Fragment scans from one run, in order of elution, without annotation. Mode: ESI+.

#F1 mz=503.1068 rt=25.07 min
147.0655 [378] / 149.0447 [849] / 221.0842 [286] / 281.0508 [999] / 299.0612 [579] / 326.9651 [340] / 341.0173 [245] / 344.9758 [332] / 359.0281 [150] / 415.0362 [534]

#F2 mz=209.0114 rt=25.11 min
109.1189 [87] / 111.1221 [59] / 135.0793 [64] / 139.0358 [59] / 149.1237 [119] / 151.0849 [47] / 153.1422 [48] / 166.9080 [102] / 191.1080 [999] / 192.9848 [907]

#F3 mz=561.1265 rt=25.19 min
543.5605 [999]

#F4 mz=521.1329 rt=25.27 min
281.0334 [228] / 282.0155 [128] / 283.0077 [294] / 299.0130 [60] / 300.1091 [24] / 301.0210 [66] / 417.1899 [27] / 461.3681 [41] / 503.5132 [109] / 505.0807 [999]

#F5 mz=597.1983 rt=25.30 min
379.4123 [52] / 455.7336 [346] / 456.4170 [240] / 457.1517 [84] / 512.0370 [97] / 523.3794 [51] / 537.5733 [60] / 578.6176 [110] / 579.5082 [442] / 580.4816 [999]

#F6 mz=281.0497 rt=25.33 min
135.0751 [29] / 137.1264 [28] / 156.1625 [37] / 165.1391 [49] / 184.0315 [51] / 221.2123 [38] / 245.1994 [418] / 246.1963 [154] / 263.1920 [999] / 264.2678 [299]

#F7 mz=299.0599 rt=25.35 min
109.0990 [640] / 111.1165 [881] / 140.1619 [681] / 177.1487 [584] / 187.1150 [640] / 189.0786 [725] / 247.2415 [999] / 258.0705 [682] / 283.0483 [996]

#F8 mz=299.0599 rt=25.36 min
199.2006 [48] / 211.0328 [43] / 239.1909 [50] / 253.2643 [62] / 263.2501 [59] / 264.3212 [88] / 267.2281 [32] / 280.3149 [30] / 281.2195 [395] / 282.9933 [999]

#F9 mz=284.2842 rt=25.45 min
150.0642 [33] / 164.1684 [36] / 185.2286 [32] / 213.2026 [38] / 227.2190 [30] / 247.2843 [39] / 248.2532 [597] / 249.2416 [307] / 266.2595 [999] / 267.2513 [555]

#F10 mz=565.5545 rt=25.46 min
248.2474 [27] / 265.2751 [28] / 266.2658 [47] / 267.2702 [20] / 282.2869 [537] / 283.2811 [999] / 284.2756 [536]

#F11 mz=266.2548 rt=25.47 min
81.0691 [94] / 95.0617 [122] / 97.0811 [106] / 109.0882 [100] / 111.0514 [92] / 135.0639 [114] / 149.0910 [118] / 151.1044 [95] / 247.2565 [999] / 248.2640 [734]

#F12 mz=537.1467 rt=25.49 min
256.2798 [168] / 281.1931 [214] / 282.2000 [764] / 405.4768 [107] / 463.5406 [173] / 477.5661 [333] / 504.1852 [650] / 518.4979 [205] / 519.5270 [704] / 520.3124 [999]

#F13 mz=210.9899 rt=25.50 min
151.1134 [474] / 151.1207 [481] / 192.9787 [681] / 193.1198 [445] / 204.9028 [390] / 210.9923 [999]

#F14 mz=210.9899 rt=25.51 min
123.1404 [105] / 137.1307 [160] / 151.0773 [123] / 165.1846 [107] / 169.0673 [207] / 175.1559 [104] / 192.2260 [166] / 193.0872 [999] / 194.9156 [137] / 195.8255 [106]

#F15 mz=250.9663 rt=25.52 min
123.0638 [172] / 175.1069 [97] / 177.1809 [113] / 191.1880 [94] / 208.9404 [628] / 210.0381 [339] / 215.1962 [110] / 227.0716 [201] / 228.0611 [138] / 233.1831 [999]

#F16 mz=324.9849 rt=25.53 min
95.0851 [8] / 97.1008 [7] / 109.1007 [10] / 123.1164 [8] / 309.9623 [6] / 324.9856 [999]

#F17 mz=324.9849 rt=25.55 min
123.0411 [64] / 137.1396 [60] / 265.1949 [98] / 267.2512 [133] / 269.1965 [60] / 279.2876 [98] / 289.2921 [256] / 306.3292 [186] / 307.3117 [999] / 308.3761 [91]

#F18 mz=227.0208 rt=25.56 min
114.0888 [49] / 125.0833 [33] / 128.1435 [47] / 134.9968 [38] / 156.1589 [47] / 191.1396 [454] / 192.1223 [164] / 209.1626 [999] / 210.1749 [367] / 210.9583 [173]

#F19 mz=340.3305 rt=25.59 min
199.9697 [88] / 228.1788 [60] / 248.2792 [85] / 304.3600 [58] / 309.1935 [152] / 310.3182 [401] / 322.2707 [999] / 323.3081 [327] / 324.1275 [59] / 324.9962 [588]

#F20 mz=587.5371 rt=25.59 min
100.1324 [64] / 128.9538 [91] / 204.0780 [60] / 282.8507 [63] / 319.3960 [66] / 360.1760 [64] / 472.3141 [59] / 513.1395 [73] / 531.2617 [999] / 532.2589 [172]

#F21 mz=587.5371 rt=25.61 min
306.2569 [84] / 399.2890 [64] / 446.9262 [82] / 527.4964 [63] / 529.5003 [73] / 530.3651 [131] / 531.3059 [999] / 532.3864 [278] / 569.5025 [221] / 570.3524 [149]

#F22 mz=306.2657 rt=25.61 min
112.8815 [34] / 165.2144 [26] / 166.0943 [39] / 208.7880 [26] / 253.7150 [29] / 282.1310 [29] / 306.2669 [999]

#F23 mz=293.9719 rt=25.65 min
149.1014 [79] / 151.1063 [39] / 163.1173 [42] / 234.1541 [45] / 235.2915 [41] / 238.1863 [50] / 259.2512 [350] / 275.2695 [268] / 276.2730 [321] / 277.2279 [999]

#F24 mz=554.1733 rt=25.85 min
371.1277 [801] / 451.3705 [436] / 469.2156 [122] / 491.7410 [75] / 494.4555 [81] / 496.5829 [150] / 519.3591 [183] / 535.5670 [298] / 536.4443 [999] / 537.4260 [577]

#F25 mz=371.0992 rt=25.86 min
116.9678 [101] / 149.0445 [55] / 195.0358 [586] / 266.9986 [721] / 268.9494 [44] / 268.9769 [44] / 281.0505 [111] / 285.0092 [999] / 299.0611 [57] / 355.0692 [904]

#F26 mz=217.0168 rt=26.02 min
95.1169 [77] / 129.0193 [78] / 135.0154 [104] / 155.1089 [633] / 157.1709 [999] / 161.1556 [135] / 173.1065 [683] / 175.0789 [232] / 175.9754 [96] / 199.0452 [623]

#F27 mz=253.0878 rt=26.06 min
59.0282 [227] / 138.0187 [72] / 179.1472 [102] / 192.9452 [348] / 194.9543 [619] / 196.1612 [148] / 210.9306 [370] / 217.1783 [154] / 235.1136 [999] / 236.1346 [249]

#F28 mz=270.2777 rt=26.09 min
88.0127 [999] / 102.0394 [925] / 116.0274 [411] / 130.1452 [210] / 186.1972 [294] / 214.2519 [330] / 228.2409 [268] / 235.2299 [207] / 252.1558 [627] / 253.2782 [811]

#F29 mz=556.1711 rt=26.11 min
311.3531 [246] / 371.2545 [229] / 495.5001 [296] / 497.3205 [382] / 498.3698 [365] / 513.3698 [313] / 537.3592 [631] / 538.4172 [999] / 539.4717 [881] / 547.3309 [447]

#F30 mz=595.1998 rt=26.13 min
449.5178 [26] / 510.4499 [999] / 511.4731 [65] / 535.4503 [78] / 536.6697 [52] / 539.2585 [48] / 559.7634 [32] / 576.6918 [55] / 577.5399 [126] / 578.3962 [55]

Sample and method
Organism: Homo sapiens
Mass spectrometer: LTQ Orbitrap Velos
Treatment: mock infection
Method: lipidomics, positive mode
Time: 24 hours
Material: Calu-3 2B4 cells
Study: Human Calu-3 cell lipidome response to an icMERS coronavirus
